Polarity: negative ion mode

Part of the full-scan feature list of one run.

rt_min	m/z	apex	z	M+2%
3.98	914.092	1.0e1	-	-
3.99	441.034	3.7e1	-	-
3.99	225.049	2.4e1	-	-
3.99	600.951	2.2e1	-	-
3.99	608.151	1.4e1	-	-
3.99	612.108	5.2e0	-	-
4.00	514.147	2.9e1	-	-
4.00	121.027	2.6e1	-	-
4.01	1273.313	5.2e0	-	-
4.02	828.277	1.6e1	-	-
4.03	101.025	1.4e1	-	-
4.03	205.122	1.4e1	-	-
4.03	800.127	6.1e0	-	-
4.03	650.090	3.8e1	-	-
4.03	486.114	3.6e1	-	-
4.04	811.290	2.3e1	-	-
4.05	165.017	4.7e0	-	-
4.06	879.322	3.8e1	-	-
4.07	173.869	7.8e0	-	-
4.07	162.982	7.1e0	-	-
4.07	960.314	5.1e0	-	-
4.07	134.865	5.1e0	-	-
4.08	681.219	3.0e1	-	-
4.08	490.137	2.4e1	-	-
4.09	748.245	1.6e1	-	-
4.09	134.984	8.1e0	-	-
4.10	739.203	1.0e1	-	-
4.11	585.182	1.5e1	-	-
4.12	535.174	3.4e1	-	-
4.12	521.175	1.5e1	-	-
4.14	102.948	1.8e1	-	-
4.14	566.108	1.3e1	-	-
4.14	581.168	1.1e1	-	-
4.15	433.197	3.8e1	-	-
4.15	827.251	1.8e1	-	-
4.15	183.014	1.8e1	-	-
4.15	115.921	9.1e0	-	-
4.15	800.116	4.1e0	-	-
4.16	572.581	2.9e1	-	-
4.16	223.058	2.2e1	-	-
4.16	1345.307	1.5e1	-	-
4.16	574.081	9.1e0	-	-
4.17	1395.241	2.9e1	1	-
4.17	674.605	2.9e1	2	-
4.17	205.046	2.3e1	-	-
4.17	162.979	1.3e1	-	-
4.17	696.593	1.1e1	-	-
4.18	353.108	2.8e1	-	-
4.18	667.176	1.4e1	-	-
4.18	682.115	9.1e0	-	-
4.19	659.109	4.1e1	-	-
4.19	1360.317	2.9e1	-	-
4.19	390.125	1.3e1	-	-
4.19	663.154	1.8e1	-	-
4.19	1371.346	1.5e1	-	-
4.20	206.969	1.3e1	-	-
4.20	358.027	1.2e1	-	-
4.21	149.027	7.1e0	-	-
4.22	769.196	3.3e1	-	-
4.22	145.931	8.1e0	-	-
4.22	696.212	5.1e0	-	-
4.24	591.264	3.1e1	-	-
4.24	283.104	2.2e1	-	-
4.24	667.125	7.1e0	-	-
4.25	385.109	2.8e1	-	-
4.25	146.935	1.5e1	-	-
4.26	784.131	1.4e1	-	-
4.27	651.077	7.1e0	-	-
4.27	748.243	6.1e0	-	-
4.28	101.021	3.9e1	-	-
4.28	113.022	2.4e1	-	-
4.28	609.214	8.9e0	-	-
4.28	1033.369	7.8e0	-	-
4.28	595.653	6.1e0	-	-
4.29	777.235	2.4e1	-	-
4.29	391.079	2.0e1	-	-
4.29	943.300	1.0e1	-	-
4.29	115.918	7.8e0	-	-
4.29	195.068	6.1e0	-	-
4.29	1075.369	6.1e0	-	-
4.31	665.186	5.1e0	-	-
4.32	102.948	2.1e1	-	-
4.32	206.974	1.0e1	-	-
4.32	445.078	7.1e0	-	-
4.33	658.153	8.1e0	-	-
4.34	205.045	5.1e0	-	-
4.35	178.979	1.1e1	-	-
4.36	514.216	3.0e1	-	-
4.36	778.232	1.3e1	-	-
4.36	959.340	1.1e1	-	-
4.36	945.335	1.1e1	-	-
4.36	174.878	4.1e0	-	-
4.36	740.212	2.8e1	-	-
4.36	826.228	1.5e1	-	-
4.37	778.254	1.7e1	-	-
4.38	206.978	1.6e1	-	-
4.38	510.055	1.4e1	-	-
4.38	100.933	8.1e0	-	-
4.38	730.098	5.1e0	-	-
4.39	101.023	1.7e1	-	-
4.39	528.108	1.5e1	-	-
4.39	449.133	1.3e1	-	-
4.39	119.033	1.2e1	-	-
4.40	371.092	3.5e1	-	-
4.40	183.014	1.9e1	-	-
4.40	421.159	1.8e1	-	-
4.40	143.033	1.1e1	-	-
4.40	161.060	6.1e0	-	-
4.41	729.220	1.2e1	-	-
4.41	568.133	1.0e1	-	-
4.41	760.264	8.3e0	-	-
4.41	134.985	1.5e1	-	-
4.41	714.221	5.8e0	-	-
4.43	359.145	3.7e1	-	-
4.43	620.106	2.7e1	-	-
4.43	784.132	7.1e0	-	-
4.45	420.128	1.8e1	-	-
4.45	178.976	1.0e1	-	-
4.45	367.180	6.1e0	-	-
4.46	633.237	2.3e1	-	-
4.47	828.288	2.6e1	-	-
4.47	830.301	1.9e1	-	-
4.47	134.990	1.2e1	-	-
4.47	815.302	2.7e1	-	-
4.47	811.278	1.0e1	-	-
4.47	963.344	5.1e0	-	-
4.48	193.049	3.3e1	-	-
4.49	117.927	7.5e0	-	-
4.51	692.909	1.7e1	-	-
4.52	259.009	3.8e1	-	-
4.52	331.014	3.8e1	-	-
4.52	532.977	3.1e1	-	-
4.52	445.036	3.0e1	-	-
4.52	332.011	4.0e1	-	-
4.52	957.132	3.5e1	-	-
4.52	463.040	2.9e1	-	-
4.52	1013.033	2.4e1	1	-
4.52	981.102	1.7e1	-	-
4.52	461.032	1.0e1	-	-
4.52	520.032	9.1e0	-	-
4.53	146.044	2.0e1	-	-
4.53	993.074	1.4e1	-	-
4.53	534.982	1.3e1	-	-
4.54	739.202	3.1e1	-	-
4.54	466.064	2.8e1	-	-
4.54	544.070	1.7e1	-	-
4.54	515.185	1.6e1	-	-
4.54	121.030	1.3e1	-	-
4.54	582.180	1.3e1	-	-
4.54	709.210	8.1e0	-	-
4.55	165.022	6.1e0	-	-
4.56	501.149	3.9e1	-	-
4.56	487.109	3.4e1	-	-
4.56	779.295	4.1e0	-	-
4.57	526.107	3.3e1	-	-
4.57	473.155	3.7e1	-	-
4.57	581.177	3.6e1	-	-
4.57	423.148	1.1e1	-	-
4.57	100.933	9.1e0	-	-
4.58	754.226	2.3e1	-	-
4.58	103.918	1.0e1	-	-
4.58	778.271	8.6e0	-	-
4.60	611.175	1.3e1	-	-
4.61	645.136	3.8e1	-	-
4.61	681.069	2.2e1	-	-
4.61	641.148	1.8e1	-	-
4.61	745.048	8.1e0	-	-
4.61	789.983	7.1e0	-	-
4.61	710.039	6.6e0	-	-
4.62	630.059	2.7e1	-	-
4.62	223.058	9.1e0	-	-
4.63	795.273	1.5e1	-	-
4.63	919.627	6.1e0	-	-
4.63	907.299	2.4e1	-	-
4.63	711.119	1.0e1	-	-
4.63	493.065	9.0e0	-	-
4.63	573.254	6.5e0	-	-
4.64	959.366	3.3e1	-	-
4.65	976.365	1.7e1	-	-
4.66	619.095	2.2e1	-	-
4.67	618.091	3.3e1	-	-
4.67	153.088	1.3e1	-	-
4.67	446.048	1.2e1	-	-
4.68	607.160	3.7e1	-	-
4.68	567.200	1.7e1	-	-
4.68	492.095	1.3e1	-	-
4.70	206.972	1.2e1	-	-
4.70	162.885	5.1e0	-	-
4.71	835.238	8.1e0	-	-
4.71	902.270	3.0e0	-	-
4.72	447.047	1.4e1	-	-
4.72	602.209	8.1e0	-	-
4.73	824.135	1.8e1	-	-
4.73	178.975	8.1e0	-	-
4.74	405.164	9.1e0	-	-
4.74	570.919	8.1e0	-	-
4.74	269.154	7.2e0	-	-
4.74	134.870	4.1e0	-	-
4.74	719.295	8.1e0	-	-
4.74	917.189	5.1e0	-	-
4.75	555.212	1.6e1	-	-
4.76	113.024	7.1e0	-	-
4.76	893.239	3.0e0	-	-
4.77	585.182	3.6e1	-	-
4.78	718.276	2.6e1	-	-
4.78	474.144	2.3e1	-	-
4.78	102.945	1.9e1	-	-
4.79	103.916	1.3e1	-	-
4.79	616.990	1.0e1	-	-
4.79	112.983	6.1e0	-	-
4.79	788.200	3.0e0	-	-
4.79	632.073	2.8e1	-	-
4.79	554.032	1.7e1	-	-
4.79	859.230	1.5e1	-	-
4.79	919.246	1.2e1	-	-
4.80	193.050	3.0e1	-	-
4.80	678.989	2.7e1	-	-
4.80	542.997	2.6e1	-	-
4.80	515.059	1.8e1	-	-
4.80	161.041	1.6e1	-	-
4.80	354.111	1.5e1	-	-
4.81	195.065	9.8e0	-	-
4.82	225.107	3.8e1	-	-
4.82	560.065	3.6e1	-	-
4.82	604.047	2.0e1	-	-
4.82	101.025	1.5e1	-	-
4.83	753.211	3.0e1	-	-
4.83	559.056	1.4e1	-	-
4.83	561.056	8.0e0	-	-
4.84	1376.324	1.3e1	-	-
4.84	635.192	8.1e0	-	-
4.85	415.192	1.1e1	-	-
4.86	307.162	3.4e1	-	-
4.87	199.094	3.3e1	-	-
4.87	155.105	2.4e1	-	-
4.88	832.993	2.7e1	-	-
4.88	889.277	1.5e1	-	-
4.89	505.124	3.6e1	-	-
4.89	390.130	1.4e1	-	-
4.90	719.086	4.1e1	-	-
4.90	681.139	3.4e1	-	-
4.90	650.159	2.8e1	-	-
4.90	437.185	2.6e1	-	-
4.90	194.043	1.3e1	-	-
4.90	749.059	3.6e1	-	-
4.90	223.507	3.1e1	-	-
4.90	770.033	2.3e1	-	-
4.90	1094.114	1.9e1	-	-
4.90	765.049	1.8e1	-	-
4.90	785.991	1.8e1	-	-
4.90	1124.043	1.3e1	-	-
4.91	465.925	3.8e1	-	-
4.91	1125.056	2.9e1	-	-
4.91	446.104	2.9e1	-	-
4.91	1127.084	2.7e1	-	-
4.91	780.029	2.6e1	-	-
4.91	371.064	2.6e1	-	-
4.91	823.288	2.4e1	-	-
4.91	1042.169	2.3e1	-	-
4.91	457.971	2.2e1	-	-
4.91	203.069	2.1e1	-	-
4.91	563.124	2.0e1	-	-
4.91	121.027	1.9e1	-	-
4.91	745.077	1.7e1	-	-
4.91	115.920	1.6e1	-	-
4.92	477.054	2.7e1	-	-
4.92	699.099	2.6e1	-	-
4.92	666.121	1.8e1	-	-
4.92	183.018	1.7e1	-	-
4.93	393.999	1.7e1	-	-
4.93	504.142	9.1e0	-	-
4.94	481.997	2.7e1	-	-
4.95	191.064	6.1e0	-	-
4.96	816.014	7.1e0	-	-
4.96	723.124	2.1e1	-	-
4.96	494.079	1.4e1	-	-
4.97	943.340	3.3e1	-	-
4.97	653.151	2.5e1	-	-
4.98	143.951	3.9e1	-	-
4.98	307.162	3.2e1	-	-
4.98	729.048	2.9e1	-	-
4.98	747.023	2.3e1	-	-
4.98	440.992	2.2e1	-	-
4.98	554.910	1.8e1	-	-
4.98	134.991	5.1e0	-	-
4.99	633.200	3.3e1	-	-
4.99	147.046	2.9e1	-	-
4.99	695.121	2.6e1	-	-
4.99	1041.166	1.7e1	-	-
4.99	342.114	1.6e1	-	-
4.99	740.069	1.5e1	-	-
4.99	804.980	1.4e1	-	-
4.99	619.058	1.4e1	-	-
4.99	524.990	1.1e1	-	-
5.00	455.030	3.5e1	-	-
5.00	135.046	2.0e1	-	-
5.01	777.042	2.1e1	-	-
5.01	469.204	1.6e1	-	-
5.01	238.049	1.3e1	-	-
5.01	814.972	1.1e1	-	-
5.01	116.925	3.8e1	-	-
5.01	150.026	1.4e1	-	-
5.01	489.935	8.1e0	-	-
5.03	857.248	2.3e1	-	-
5.04	753.224	1.5e1	-	-
5.05	183.015	1.8e1	-	-
5.05	716.245	1.4e1	-	-
5.05	415.199	1.1e1	-	-
5.05	797.235	1.1e1	-	-
5.06	358.021	1.2e1	-	-
5.07	499.167	1.4e1	-	-
5.07	505.136	9.0e0	-	-
5.07	795.278	6.1e0	-	-
5.08	115.921	1.7e1	-	-
5.09	675.254	1.7e1	-	-
5.10	146.936	1.2e1	-	-
5.10	672.258	1.0e1	-	-
5.10	824.305	7.1e0	-	-
5.11	730.032	3.5e1	-	-
5.11	532.069	1.4e1	-	-
5.11	103.916	1.3e1	-	-
5.11	119.050	9.2e0	-	-
5.11	173.868	6.1e0	-	-
5.12	206.975	2.0e1	-	-
5.12	427.194	4.1e1	-	-
5.12	153.087	5.1e0	-	-
5.13	415.191	2.2e1	-	-
5.14	657.102	2.3e1	-	-
5.14	122.060	1.6e1	-	-
5.14	612.118	1.1e1	-	-
5.15	401.118	1.4e1	-	-
5.16	535.299	1.8e1	-	-
5.17	133.011	2.9e1	-	-
5.18	353.097	2.7e1	-	-
5.18	218.865	6.1e0	-	-
5.19	729.233	1.7e1	-	-
5.19	753.210	1.4e1	-	-
5.19	161.043	1.0e1	-	-
5.19	114.933	7.1e0	-	-
5.20	537.306	1.5e1	-	-
5.20	649.250	8.1e0	-	-
5.20	706.248	6.7e0	-	-
5.20	518.130	4.1e0	-	-
5.21	427.091	2.1e1	-	-
5.21	206.969	1.9e1	-	-
5.22	429.166	1.2e1	-	-
5.22	117.928	1.0e1	-	-
5.23	980.333	1.1e1	-	-
5.23	112.987	6.5e0	-	-
5.23	503.164	9.1e0	-	-
5.24	775.229	2.5e1	-	-
5.24	679.124	1.4e1	-	-
5.25	121.027	2.9e1	-	-
5.25	102.947	2.8e1	-	-
5.25	979.333	2.2e1	-	-
5.25	100.932	1.1e1	-	-
5.28	730.056	1.3e1	-	-
5.28	653.109	9.1e0	-	-
5.28	578.998	6.8e0	-	-
5.29	560.994	4.2e1	-	-
5.29	576.996	2.8e1	-	-
5.29	482.083	1.6e1	-	-
5.29	923.284	9.1e0	-	-
5.29	133.010	2.1e1	-	-
5.29	466.078	2.1e1	-	-
5.29	117.926	9.5e0	-	-
5.29	795.270	7.1e0	-	-
5.30	421.052	1.4e1	-	-
5.33	781.282	2.2e1	-	-
5.34	822.318	3.1e1	-	-
5.34	798.275	1.2e1	-	-
5.34	558.203	3.2e1	-	-
5.34	757.223	2.0e1	1	-
5.34	761.242	1.9e1	-	-
5.35	759.241	3.4e1	-	-
5.35	419.135	3.3e1	-	-
5.35	535.136	1.0e1	-	-
5.36	121.026	1.0e1	-	-
5.38	704.240	3.6e1	-	-
5.38	469.159	2.9e1	-	-
5.38	179.104	2.8e1	-	-
5.38	165.017	6.1e0	-	-
5.38	190.927	4.1e0	-	-
5.39	704.256	3.4e1	-	-
5.40	871.294	6.1e0	-	-
5.40	484.059	3.7e1	-	-
5.40	599.065	1.9e1	-	-
5.40	386.132	1.8e1	-	-
5.40	180.110	8.1e0	-	-
5.41	135.117	2.1e1	-	-
5.41	631.227	7.1e0	-	-
5.41	729.138	5.1e0	-	-
5.42	656.099	2.0e1	-	-
5.42	795.292	8.1e0	-	-
5.42	101.023	6.1e0	-	-
5.43	133.011	1.5e1	-	-
5.43	112.980	8.1e0	-	-
5.43	841.315	4.1e0	-	-
5.45	115.917	1.6e1	-	-
5.45	161.046	1.0e1	-	-
